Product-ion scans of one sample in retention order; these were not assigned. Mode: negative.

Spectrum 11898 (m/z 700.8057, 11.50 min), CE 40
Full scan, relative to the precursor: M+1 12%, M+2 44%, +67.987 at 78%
685.499,10
583.666,10
391.902,9
387.674,9
374.029,10
300.990,48
213.875,100
213.849,49

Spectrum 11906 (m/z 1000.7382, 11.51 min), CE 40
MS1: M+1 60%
1000.740,81
836.159,5
711.237,11
455.483,6
300.983,27
279.233,100
206.856,4
174.956,5
78.958,17

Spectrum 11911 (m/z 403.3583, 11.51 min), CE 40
403.358,100
361.351,6
300.994,30
288.939,7
253.934,4
204.927,4
174.957,8
169.130,4
158.978,4
146.962,10
137.076,4
130.983,5
130.945,8

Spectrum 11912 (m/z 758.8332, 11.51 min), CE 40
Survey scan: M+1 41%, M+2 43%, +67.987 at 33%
647.739,22
488.511,26
432.178,22
301.001,100
182.890,20
178.155,21
117.993,18
107.960,21

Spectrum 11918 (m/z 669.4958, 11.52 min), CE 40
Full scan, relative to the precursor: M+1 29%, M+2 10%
558.403,14
300.990,100
272.417,10
217.400,9
62.549,22
59.245,11
55.836,9
53.420,12
52.729,11

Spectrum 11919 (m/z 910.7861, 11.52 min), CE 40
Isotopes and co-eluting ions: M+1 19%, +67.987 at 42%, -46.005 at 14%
774.489,13
721.379,14
710.267,29
405.886,16
300.987,100
219.787,13
181.868,16

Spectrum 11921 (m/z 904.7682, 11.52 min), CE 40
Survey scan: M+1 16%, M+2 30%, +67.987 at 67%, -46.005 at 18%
710.965,25
300.993,100
269.338,15
206.786,16
110.909,14
109.045,15
67.018,15

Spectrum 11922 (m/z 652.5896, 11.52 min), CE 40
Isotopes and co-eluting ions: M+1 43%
652.591,100
454.694,12
309.319,25
300.996,33
158.973,11

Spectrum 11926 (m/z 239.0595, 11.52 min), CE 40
223.028,100
223.005,4
102.956,7
91.021,7
74.990,5

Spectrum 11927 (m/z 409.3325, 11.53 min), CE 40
409.332,33
365.343,72
363.367,22
324.899,8
300.980,37
282.889,7
278.914,100
272.962,14
254.892,7
250.923,22
222.927,15
174.958,19
164.928,14
158.980,18
152.996,12
148.956,54
146.962,18
120.961,35
78.958,11
69.041,5
55.067,6

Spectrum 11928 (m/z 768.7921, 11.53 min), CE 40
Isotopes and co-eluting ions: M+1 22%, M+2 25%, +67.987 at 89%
301.012,82
300.971,100
279.236,53
78.082,26
68.951,35
68.947,37
65.976,28
65.912,33
57.007,30

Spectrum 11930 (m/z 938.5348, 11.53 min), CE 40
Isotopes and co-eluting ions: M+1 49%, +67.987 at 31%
710.406,38
707.268,12
475.933,13
332.213,12
330.925,14
300.983,100
286.926,13
174.172,14
158.963,16
135.003,12
96.129,11

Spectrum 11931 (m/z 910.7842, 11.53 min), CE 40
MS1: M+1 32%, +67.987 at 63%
780.429,19
300.995,50
216.956,36
216.929,100
158.952,15
67.954,17

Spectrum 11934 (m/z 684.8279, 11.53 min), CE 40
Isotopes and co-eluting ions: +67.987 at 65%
300.987,100
183.176,16
177.978,19
111.864,15
57.067,15

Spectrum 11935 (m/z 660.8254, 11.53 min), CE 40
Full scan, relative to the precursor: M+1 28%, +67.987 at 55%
300.989,100
180.851,36
141.182,31
137.880,28
120.872,33
108.926,31
97.055,27
69.087,25

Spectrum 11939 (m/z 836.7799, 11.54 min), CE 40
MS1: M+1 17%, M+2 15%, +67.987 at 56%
800.736,20
710.748,28
635.336,15
539.676,15
456.856,15
356.095,17
300.987,100
273.741,17
256.238,17

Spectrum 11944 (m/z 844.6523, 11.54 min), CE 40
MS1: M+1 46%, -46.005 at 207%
731.064,22
613.064,23
481.931,22
403.743,22
300.979,100
81.034,19

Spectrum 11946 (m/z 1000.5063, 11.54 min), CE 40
710.821,5
301.013,14
300.953,8
300.802,4
279.233,100
152.996,6
78.959,15

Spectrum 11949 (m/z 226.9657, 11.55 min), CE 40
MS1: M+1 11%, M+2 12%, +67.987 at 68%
158.978,100
130.983,83
114.988,17
102.987,10
86.993,9
70.998,5

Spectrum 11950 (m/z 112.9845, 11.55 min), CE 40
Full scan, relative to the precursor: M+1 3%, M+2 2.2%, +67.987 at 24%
108.131,100
63.079,100
59.017,89
57.997,94

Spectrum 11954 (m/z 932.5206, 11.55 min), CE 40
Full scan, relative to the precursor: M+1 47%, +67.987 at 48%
814.170,15
773.797,13
759.312,15
709.539,37
561.089,14
464.693,12
425.230,12
301.023,25
300.982,100
174.957,16
159.063,13
159.048,12

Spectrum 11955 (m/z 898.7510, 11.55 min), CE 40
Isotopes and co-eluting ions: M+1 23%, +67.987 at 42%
886.262,9
300.993,36
234.121,8
217.882,9
214.108,26
214.083,100

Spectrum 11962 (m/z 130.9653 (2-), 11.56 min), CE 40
215.430,5
213.710,100
156.560,6
116.408,6
102.205,5
89.377,5
75.726,6
62.442,11
54.160,5

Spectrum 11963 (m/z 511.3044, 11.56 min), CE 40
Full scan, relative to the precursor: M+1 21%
511.304,100
464.892,4
374.908,4
336.380,4
306.916,43
304.916,21
301.015,14
300.972,21
283.264,76
176.962,16
175.960,5
174.955,54
152.997,24
148.967,10
146.960,32
118.966,4
104.007,4
102.957,5
78.959,12
56.994,3

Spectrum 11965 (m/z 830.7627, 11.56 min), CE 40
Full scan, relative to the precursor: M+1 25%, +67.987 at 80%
607.801,27
301.003,100
220.135,25
130.888,25
107.042,26
70.008,24

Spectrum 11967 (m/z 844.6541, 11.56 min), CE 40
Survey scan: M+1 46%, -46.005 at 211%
711.283,20
711.162,20
313.085,15
300.990,100
140.000,14
82.023,15

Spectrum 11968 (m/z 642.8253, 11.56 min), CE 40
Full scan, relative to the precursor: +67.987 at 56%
300.991,100
294.920,35
221.656,55
221.635,60
111.626,32
63.733,30
62.478,28
57.460,30
53.252,34

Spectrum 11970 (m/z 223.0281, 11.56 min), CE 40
223.028,100
215.086,2
206.997,4
202.996,1
194.903,1
149.009,7
116.996,1
93.000,3
74.990,9

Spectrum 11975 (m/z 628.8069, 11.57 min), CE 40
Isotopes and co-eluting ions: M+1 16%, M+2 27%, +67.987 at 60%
587.547,25
526.254,25
301.015,58
300.972,100
221.987,29
172.866,25
158.963,28

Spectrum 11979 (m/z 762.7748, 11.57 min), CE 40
758.182,37
633.534,37
345.168,37
316.395,33
313.687,34
301.010,100
300.964,76
284.270,41
174.957,53
138.877,41

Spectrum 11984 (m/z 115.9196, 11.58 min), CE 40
115.919,100
113.625,7
99.925,14
99.498,5
77.760,7
62.459,16
57.810,7

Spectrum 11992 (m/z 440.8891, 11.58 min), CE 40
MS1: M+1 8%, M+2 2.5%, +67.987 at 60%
304.914,92
174.955,100
146.960,67
118.965,7

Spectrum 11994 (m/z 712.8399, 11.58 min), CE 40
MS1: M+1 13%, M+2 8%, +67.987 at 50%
365.373,35
300.989,100
188.061,39
174.957,69
172.076,30
131.914,31
93.982,32
63.987,30

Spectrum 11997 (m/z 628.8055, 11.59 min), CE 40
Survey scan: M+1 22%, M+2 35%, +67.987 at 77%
524.491,29
430.823,29
301.014,77
300.970,100
243.742,25
164.928,29
121.159,24

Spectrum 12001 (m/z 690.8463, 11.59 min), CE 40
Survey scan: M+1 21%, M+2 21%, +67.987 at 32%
428.092,65
301.028,66
300.977,100
221.644,91
221.622,69
173.502,48
144.383,40
99.224,47
58.241,42
50.767,43

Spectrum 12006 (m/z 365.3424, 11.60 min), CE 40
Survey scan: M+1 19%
365.343,100
344.995,2
300.996,9
296.882,8
228.966,3
213.754,8
166.923,14
160.975,8
146.961,4
138.930,6
132.982,6
132.972,2

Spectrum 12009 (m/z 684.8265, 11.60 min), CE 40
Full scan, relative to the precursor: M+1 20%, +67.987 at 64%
513.610,26
301.004,100
300.961,37
212.947,30
174.957,36
157.123,25
70.019,23

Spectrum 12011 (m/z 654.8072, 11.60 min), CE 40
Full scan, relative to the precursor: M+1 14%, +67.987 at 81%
457.121,18
355.327,18
304.924,16
300.995,100

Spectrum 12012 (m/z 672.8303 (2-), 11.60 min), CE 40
895.548,21
891.129,22
391.224,29
330.043,20
301.017,22
300.974,32
288.947,18
279.231,28
256.236,65
255.232,100
246.165,18
222.014,21
221.659,32
221.637,40
221.615,25
174.955,19
158.651,17
152.995,92
146.961,18

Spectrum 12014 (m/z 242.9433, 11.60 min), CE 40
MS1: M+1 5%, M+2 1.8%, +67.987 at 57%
174.955,100
146.960,72
118.965,14

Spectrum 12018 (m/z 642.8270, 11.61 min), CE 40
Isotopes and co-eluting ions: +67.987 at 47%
367.218,13
300.993,100
151.707,12
71.277,11
62.537,22
62.534,22
51.364,11
50.799,11

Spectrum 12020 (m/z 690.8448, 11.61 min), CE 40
651.433,9
300.997,35
237.178,9
237.013,9
214.145,100
214.118,33

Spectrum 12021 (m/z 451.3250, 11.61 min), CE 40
451.325,100
337.189,9
323.173,5
304.913,36
301.010,5
300.976,7
215.813,35
178.951,12
174.955,55
150.954,4
146.960,36
118.966,4

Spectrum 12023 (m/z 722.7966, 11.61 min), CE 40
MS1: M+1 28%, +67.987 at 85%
355.427,27
300.992,100
221.655,41
221.634,64
101.039,30
92.611,24
72.495,27
70.813,27
62.409,28
59.227,23

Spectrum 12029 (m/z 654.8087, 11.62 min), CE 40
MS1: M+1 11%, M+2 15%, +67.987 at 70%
304.918,16
301.000,100
255.235,14
174.957,16

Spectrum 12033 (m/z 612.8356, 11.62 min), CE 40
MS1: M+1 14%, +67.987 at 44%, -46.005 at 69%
301.007,100
243.145,21
222.272,23
197.094,26
93.884,22

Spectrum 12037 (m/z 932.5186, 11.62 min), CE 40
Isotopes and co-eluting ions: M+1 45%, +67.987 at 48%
793.684,12
326.957,13
300.990,29
216.834,100
174.958,16
98.033,11
88.971,9

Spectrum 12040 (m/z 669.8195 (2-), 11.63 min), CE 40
709.944,18
709.827,16
569.402,16
330.594,13
315.299,13
300.988,100
293.446,12
255.232,13
232.019,12
174.955,17
111.158,11

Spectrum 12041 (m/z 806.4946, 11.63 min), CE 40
710.018,36
301.006,100
279.236,24
152.996,21
71.025,18
69.947,17
67.934,20

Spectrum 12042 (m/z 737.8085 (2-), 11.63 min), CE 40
709.882,6
300.998,20
280.237,35
279.268,4
279.233,100
278.221,21
277.218,27
152.995,27

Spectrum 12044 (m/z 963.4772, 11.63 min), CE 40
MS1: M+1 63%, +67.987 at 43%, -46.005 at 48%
354.412,12
301.001,17
300.967,15
215.916,100
186.182,10
144.985,11

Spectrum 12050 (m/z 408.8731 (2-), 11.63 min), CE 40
408.873,8
324.896,5
300.998,13
294.889,4
282.888,6
278.915,100
250.920,24
222.924,14
174.955,20
164.928,9
148.956,56
146.960,11
120.961,21
62.484,5

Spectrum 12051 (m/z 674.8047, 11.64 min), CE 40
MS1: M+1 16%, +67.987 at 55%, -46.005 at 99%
660.093,30
301.004,100
300.961,38
198.895,22

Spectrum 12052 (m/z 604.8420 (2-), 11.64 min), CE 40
1116.636,21
1093.273,18
717.689,20
711.171,39
711.050,28
558.489,21
405.369,19
341.202,17
301.016,54
300.972,100
233.032,22
223.307,18
176.695,16
145.028,16
123.313,17
107.276,19

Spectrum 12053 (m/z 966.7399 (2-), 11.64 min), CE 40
1174.779,17
711.107,30
300.993,100
221.149,14
174.955,17
152.098,16
144.148,13

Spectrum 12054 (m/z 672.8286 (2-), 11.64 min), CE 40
937.913,18
710.918,25
415.541,12
392.228,16
343.366,11
300.994,100
279.233,27
256.236,39
255.234,56
174.954,14
158.997,13
152.994,39
112.695,10

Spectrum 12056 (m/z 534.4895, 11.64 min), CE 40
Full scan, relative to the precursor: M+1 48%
534.489,100
392.902,2
312.294,5
300.993,4
280.265,9
278.250,2
253.222,2
225.222,14
222.999,2
174.956,4
142.042,2
54.899,2

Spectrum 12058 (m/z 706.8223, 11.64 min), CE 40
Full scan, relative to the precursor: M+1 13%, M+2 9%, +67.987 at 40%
434.875,33
304.919,31
300.995,100
253.189,15
174.955,70
159.108,16
146.961,33
126.865,13
90.890,13
81.064,13

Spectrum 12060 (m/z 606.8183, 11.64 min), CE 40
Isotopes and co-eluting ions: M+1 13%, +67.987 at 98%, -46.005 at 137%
300.992,100
278.917,24
100.957,11
71.054,10

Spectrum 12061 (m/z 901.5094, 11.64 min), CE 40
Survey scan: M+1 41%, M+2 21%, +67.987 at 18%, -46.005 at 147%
301.004,17
300.971,9
215.302,100
201.241,9
114.532,9
114.469,8
96.852,8
91.591,8
82.198,7
71.728,8

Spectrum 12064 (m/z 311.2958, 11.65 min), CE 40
242.943,8
174.955,100
146.960,55
118.965,9

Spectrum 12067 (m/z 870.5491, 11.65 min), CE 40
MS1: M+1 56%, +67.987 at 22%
709.569,46
629.837,39
526.966,34
301.019,59
300.968,100
101.091,36

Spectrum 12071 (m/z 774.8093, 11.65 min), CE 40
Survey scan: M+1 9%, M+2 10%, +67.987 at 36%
300.982,27
213.490,100
213.465,13
172.197,5
103.684,6
62.454,12
55.957,5

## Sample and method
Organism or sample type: Triticum aestivum
Acquired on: Thermo Q Exactive HF-X Orbitrap
Study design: Two high-quality wheat cultivars with different processing quality were compared by untargeted metabolomics of mature grains. The design compares cultivar ZM7698 with ZM22 (the control), with six replicates each, in positive and negative ionisation modes.
This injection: strain: Zhengmai 7698; method: negative polarity, C18; material: grain; extract: 80% methanol; sample source: wheat grains
Data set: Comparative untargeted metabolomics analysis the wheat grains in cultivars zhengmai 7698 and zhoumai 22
